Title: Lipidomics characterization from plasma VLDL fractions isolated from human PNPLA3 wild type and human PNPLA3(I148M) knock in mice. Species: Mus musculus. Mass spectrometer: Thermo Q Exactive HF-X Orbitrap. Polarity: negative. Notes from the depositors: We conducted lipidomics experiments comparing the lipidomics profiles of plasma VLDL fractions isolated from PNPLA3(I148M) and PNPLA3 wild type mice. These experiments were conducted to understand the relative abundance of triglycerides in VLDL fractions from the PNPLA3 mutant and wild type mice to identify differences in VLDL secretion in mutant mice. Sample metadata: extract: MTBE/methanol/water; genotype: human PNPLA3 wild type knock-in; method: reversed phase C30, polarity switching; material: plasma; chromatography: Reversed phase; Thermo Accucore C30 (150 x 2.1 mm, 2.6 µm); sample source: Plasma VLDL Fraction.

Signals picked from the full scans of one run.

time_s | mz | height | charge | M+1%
2 | 237.9307 | 1.9e5 | - | -
2 | 207.8367 | 1.9e5 | - | -
2 | 250.9810 | 1.9e5 | - | -
2 | 205.8392 | 1.8e5 | - | -
8 | 235.9332 | 5.0e4 | - | -
10 | 588.9003 | 7.2e4 | - | -
10 | 384.9359 | 5.6e4 | - | -
12 | 229.0377 | 6.0e4 | - | -
13 | 248.7307 | 7.5e4 | - | -
15 | 212.9790 | 5.2e4 | - | -
16 | 248.9495 | 1.2e5 | - | -
18 | 236.9294 | 8.5e4 | - | -
19 | 248.9450 | 1.4e5 | - | -
20 | 622.8616 | 7.6e4 | - | -
23 | 371.8765 | 6.1e4 | - | -
23 | 235.9192 | 5.5e4 | - | -
24 | 346.8846 | 6.0e4 | - | -
26 | 249.2140 | 6.2e4 | - | -
26 | 248.8300 | 5.3e4 | - | -
28 | 236.9296 | 1.1e5 | - | -
28 | 446.9066 | 5.8e4 | - | -
29 | 265.0717 | 7.5e4 | - | -
30 | 281.0837 | 6.2e4 | - | -
30 | 235.9332 | 5.4e4 | - | -
33 | 239.0673 | 5.6e4 | - | -
33 | 380.9310 | 5.1e4 | - | -
34 | 219.0984 | 5.9e4 | - | -
35 | 618.8680 | 7.6e4 | - | -
35 | 349.8738 | 6.2e4 | - | -
37 | 225.0186 | 9.5e4 | - | -
37 | 248.7301 | 7.5e4 | - | -
39 | 250.1604 | 5.1e4 | - | -
40 | 339.9046 | 9.4e4 | - | -
40 | 304.9145 | 6.2e4 | - | -
41 | 369.8785 | 1.1e5 | - | -
43 | 392.8199 | 5.8e4 | - | -
45 | 249.0062 | 1.8e5 | - | -
46 | 384.9360 | 6.9e4 | - | -
47 | 235.9332 | 5.1e4 | - | -
48 | 424.8885 | 1.2e5 | - | -
49 | 337.9065 | 1.9e5 | - | -
49 | 562.8747 | 1.8e5 | - | -
49 | 618.8676 | 6.9e4 | - | -
49 | 226.8008 | 5.7e4 | - | -
49 | 249.2140 | 5.6e4 | - | -
49 | 380.9313 | 5.7e4 | - | -
50 | 362.8760 | 6.7e4 | - | -
51 | 426.8864 | 5.6e4 | - | -
51 | 212.9790 | 5.4e4 | - | -
51 | 508.8943 | 5.1e4 | - | -
52 | 378.9330 | 1.2e5 | - | -
52 | 226.9656 | 6.6e4 | - | -
53 | 331.9731 | 7.5e4 | - | -
53 | 265.0715 | 6.5e4 | - | -
54 | 261.1205 | 6.7e4 | - | -
56 | 356.9141 | 5.0e4 | - | -
58 | 236.9295 | 1.1e5 | - | -
58 | 225.0162 | 1.9e5 | - | -
59 | 210.8336 | 1.4e5 | - | -
59 | 263.8088 | 9.2e4 | - | -
60 | 238.9319 | 2.0e5 | - | -
60 | 269.8446 | 2.0e5 | - | -
60 | 212.8492 | 1.8e5 | - | -
60 | 223.8391 | 1.7e5 | - | -
60 | 307.8980 | 1.7e5 | - | -
60 | 213.8731 | 1.4e5 | - | -
60 | 298.8878 | 7.1e4 | - | -
60 | 301.5235 | 5.7e4 | - | -
61 | 316.9489 | 2.1e5 | - | -
61 | 316.9606 | 2.0e5 | - | -
61 | 349.9453 | 1.7e5 | - | -
61 | 225.8972 | 1.7e5 | - | -
61 | 351.9425 | 1.2e5 | - | -
61 | 218.9652 | 1.1e5 | - | -
61 | 248.8290 | 5.4e4 | - | -
62 | 259.9362 | 8.7e4 | - | -
63 | 306.9195 | 1.5e5 | - | -
63 | 458.9134 | 1.5e5 | - | -
63 | 530.8295 | 1.1e5 | - | -
63 | 508.8879 | 1.1e5 | - | -
63 | 542.8500 | 1.0e5 | - | -
63 | 526.8359 | 1.0e5 | - | -
63 | 222.8783 | 9.9e4 | - | -
63 | 384.9358 | 9.5e4 | - | -
63 | 498.8663 | 9.0e4 | - | -
63 | 374.9069 | 8.5e4 | - | -
63 | 364.8779 | 7.7e4 | - | -
63 | 208.0726 | 7.2e4 | - | -
63 | 226.9656 | 6.7e4 | - | -
63 | 212.9790 | 5.7e4 | - | -
63 | 216.8794 | 5.3e4 | - | -
64 | 494.8717 | 1.8e5 | - | -
64 | 510.8834 | 1.7e5 | - | -
64 | 460.9105 | 1.4e5 | - | -
64 | 241.1445 | 1.4e5 | - | -
64 | 462.9076 | 1.1e5 | - | -
64 | 540.8551 | 9.1e4 | - | -
64 | 227.9896 | 8.6e4 | - | -
64 | 476.9234 | 8.1e4 | - | -
64 | 532.8266 | 6.8e4 | - | -
